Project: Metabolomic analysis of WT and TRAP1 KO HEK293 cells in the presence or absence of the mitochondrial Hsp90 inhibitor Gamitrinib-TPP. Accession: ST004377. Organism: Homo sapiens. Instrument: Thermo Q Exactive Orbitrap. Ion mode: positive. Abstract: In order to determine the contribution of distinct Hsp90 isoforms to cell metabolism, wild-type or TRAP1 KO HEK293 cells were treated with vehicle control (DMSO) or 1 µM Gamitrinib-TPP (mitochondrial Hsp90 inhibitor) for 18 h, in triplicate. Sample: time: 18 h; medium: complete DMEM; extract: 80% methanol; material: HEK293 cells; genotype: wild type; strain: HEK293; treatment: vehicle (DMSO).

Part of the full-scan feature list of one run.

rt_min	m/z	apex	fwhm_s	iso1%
11.22	150.014	4.9e5	13	-
11.24	260.074	5.0e6	11	9
11.26	238.092	2.2e6	14	8
11.26	198.085	9.3e5	11	6
11.26	276.048	4.7e5	10	10
11.26	365.105	3.8e5	15	16
11.28	666.132	3.3e5	14	24
11.31	176.103	3.8e6	12	6
11.31	159.076	1.1e6	12	7
11.31	290.085	3.7e5	10	11
11.31	220.082	3.1e5	14	9
11.31	252.108	3.1e5	28	-
11.33	268.103	5.7e5	15	12
11.33	352.055	2.7e5	10	10
11.35	330.073	2.1e6	24	10
11.35	348.070	5.1e5	16	14
11.39	83.060	2.1e6	6	-
11.39	81.045	8.5e5	8	6
11.41	615.175	3.0e5	13	25
11.45	308.091	3.4e7	15	11
11.45	185.071	8.8e5	8	-
11.45	86.096	5.8e5	19	-
11.47	367.139	5.1e7	13	11
11.47	427.106	3.5e6	14	13
11.47	491.157	2.3e6	14	19
11.47	389.121	8.2e5	27	-
11.47	84.044	3.4e5	5	-
11.47	696.204	2.9e5	12	30
11.47	550.205	2.8e5	11	29
11.47	179.049	2.8e5	17	-
11.49	428.179	7.3e5	11	19
11.49	184.060	4.2e5	24	-
11.51	395.161	4.8e5	24	22
11.51	166.026	3.4e5	25	-
11.53	184.080	1.8e6	20	-
11.53	102.055	1.6e6	5	-
11.53	84.044	1.4e6	4	-
11.53	339.108	1.2e6	15	11
11.53	184.062	8.3e5	20	-
11.53	184.087	4.4e5	21	-
11.54	513.139	1.5e6	18	22
11.54	156.042	1.2e6	20	-
11.54	125.000	6.1e5	24	-
11.56	184.073	3.0e8	24	6
11.56	83.060	2.3e6	15	-
11.56	114.091	2.1e6	11	-
11.56	245.113	1.3e6	14	13
11.56	185.071	1.1e6	8	-
11.56	81.045	9.2e5	39	-
11.56	148.050	3.6e5	15	-
11.58	148.053	1.4e6	11	-
11.58	263.054	4.0e5	26	-
11.58	130.045	2.9e5	8	-
11.58	98.984	2.8e5	11	-
11.64	262.050	1.2e7	26	-
11.64	171.076	3.5e6	14	8
11.64	399.144	2.2e6	20	16
11.64	471.141	7.2e5	14	19
11.64	264.047	4.2e5	26	-
11.66	148.060	2.8e8	14	0
11.66	130.050	4.0e7	14	5
11.66	149.064	1.7e7	14	1
11.66	206.055	6.9e6	28	6
11.66	102.055	3.7e6	9	3
11.66	84.044	2.8e6	11	5
11.66	222.029	1.1e6	23	9
11.66	131.034	5.0e5	14	-
11.66	263.049	3.4e5	17	-
11.68	288.074	5.6e6	15	10
11.68	212.095	2.1e6	20	-
11.68	435.128	1.5e6	13	15
11.68	353.108	9.6e5	17	11
11.68	124.087	8.5e5	64	-
11.68	515.105	3.6e5	14	20
11.68	270.064	3.1e5	15	-
11.70	310.056	8.5e5	14	-
11.70	493.123	6.7e5	15	21
11.70	284.032	4.2e5	24	-
11.70	170.042	3.2e5	14	-
11.70	126.022	3.0e5	20	-
11.72	340.028	5.5e5	23	12
11.72	375.090	3.9e5	17	-
11.72	295.113	3.7e5	12	-
11.76	192.024	6.4e5	15	9
11.78	114.091	2.5e6	440	-
11.80	162.076	2.1e6	13	7
11.80	231.098	4.5e5	16	12
11.86	84.044	5.9e5	7	-
11.86	184.067	3.8e5	5	-
11.88	88.039	2.8e5	15	-
11.90	134.045	6.6e6	13	4
11.90	178.009	5.1e5	13	6
11.92	285.119	4.5e5	13	13
11.96	156.077	3.4e6	41	-
11.96	309.165	6.5e5	16	13
11.96	199.044	2.7e5	12	-
11.98	255.059	4.1e5	11	9
12.02	212.053	2.5e6	11	7
12.02	234.077	7.8e5	16	7
12.02	470.144	3.6e5	14	18
12.02	271.104	3.4e5	15	10
12.02	285.069	2.7e5	12	11
12.04	310.113	8.1e5	15	12
12.04	204.087	5.9e5	14	9
12.07	105.042	8.9e5	16	4
12.07	244.079	5.4e5	14	-
12.09	203.053	8.7e5	14	7
12.09	104.071	7.3e5	12	-
12.11	146.165	2.8e5	36	8
12.15	105.042	8.8e5	13	-
12.24	173.021	3.2e5	15	-
12.26	220.019	5.9e5	9	7
12.26	276.119	4.9e5	13	12
12.28	198.037	9.2e5	10	7
12.28	242.077	4.8e5	13	10
12.30	245.056	1.3e6	7	6
12.30	104.071	7.2e5	19	6
12.30	261.030	2.7e5	7	-
12.36	445.061	8.6e5	17	11
12.38	223.075	1.2e7	16	8
12.40	81.045	7.2e5	206	-
12.40	134.027	3.3e5	16	-
12.42	184.073	2.3e7	20	5
12.42	234.025	1.9e6	21	4
12.42	434.110	1.0e6	12	13
12.42	656.096	5.0e5	15	15
12.44	212.043	7.8e7	13	4
12.44	132.077	4.1e6	17	4
12.44	262.050	2.6e6	16	3
12.44	213.040	8.4e5	13	-
12.44	395.109	7.0e5	11	11
12.44	216.014	5.8e5	21	5
12.46	130.050	7.1e5	8	-
12.46	845.150	4.1e5	11	23
12.46	195.017	3.3e5	13	-
12.48	423.078	6.4e6	11	9
12.48	337.171	6.0e6	15	14
12.48	212.095	3.1e6	12	8
12.48	470.144	1.7e6	12	15
12.48	634.114	1.4e6	11	16
12.48	295.150	5.6e5	15	13
12.48	290.020	5.6e5	12	-
12.50	309.165	2.6e6	11	11
12.50	262.103	3.7e5	17	11
12.52	263.124	6.8e5	11	12
12.52	104.071	6.5e5	7	-
12.54	205.082	3.8e5	14	9
12.54	819.124	2.7e5	11	22
12.56	148.060	1.6e7	6	6
12.56	147.076	9.4e6	7	6
12.56	130.050	6.8e6	6	5
12.56	428.036	2.1e6	19	10
12.56	625.115	6.1e5	15	21
12.56	125.071	5.7e5	128	-
12.56	171.076	5.5e5	7	8
12.56	114.066	5.0e5	21	5
12.56	309.129	3.1e5	10	-
12.56	309.095	2.8e5	22	-
12.58	118.086	9.9e5	411	-
12.60	608.089	1.9e6	15	20
12.62	385.127	8.2e5	14	15
12.62	630.071	3.6e5	11	20
12.65	499.116	2.7e5	14	18
12.71	204.087	3.5e6	9	9
12.71	138.055	4.9e5	10	7
12.73	186.076	9.9e5	10	8
12.79	191.066	4.4e5	14	6
12.82	192.032	5.8e6	15	7
12.82	438.842	6.6e5	28	-
12.82	416.860	6.1e5	23	5
12.82	433.887	3.6e5	23	6
12.82	336.894	3.3e5	32	-
12.84	146.027	8.1e5	15	6
13.29	310.113	9.4e6	16	12
13.29	292.103	7.0e5	14	12
13.29	332.095	4.6e5	13	13
13.33	186.016	3.6e5	16	4
13.55	584.089	8.2e5	14	19
13.57	212.095	1.8e6	20	7
13.57	405.009	4.8e5	22	11
13.57	206.077	3.1e5	27	5
13.59	570.999	2.0e6	15	25
13.59	529.985	7.6e5	22	-
13.61	508.003	1.0e7	15	12
13.61	181.028	7.3e5	23	6
13.61	525.030	6.0e5	16	12
13.61	529.971	5.8e5	13	30
13.61	627.948	3.5e5	18	26
13.63	222.055	5.1e5	19	9
13.65	83.060	1.3e6	154	-
13.67	247.094	6.0e5	37	11
13.69	136.062	1.1e6	33	-
13.76	422.036	5.5e5	24	11
13.78	277.103	4.3e5	13	12
14.02	203.150	1.1e6	20	10
14.02	274.014	3.8e5	18	8
14.04	248.076	3.4e5	23	12
14.04	156.077	3.3e5	49	-
14.06	635.141	1.3e6	15	26
14.06	309.165	5.7e5	13	14
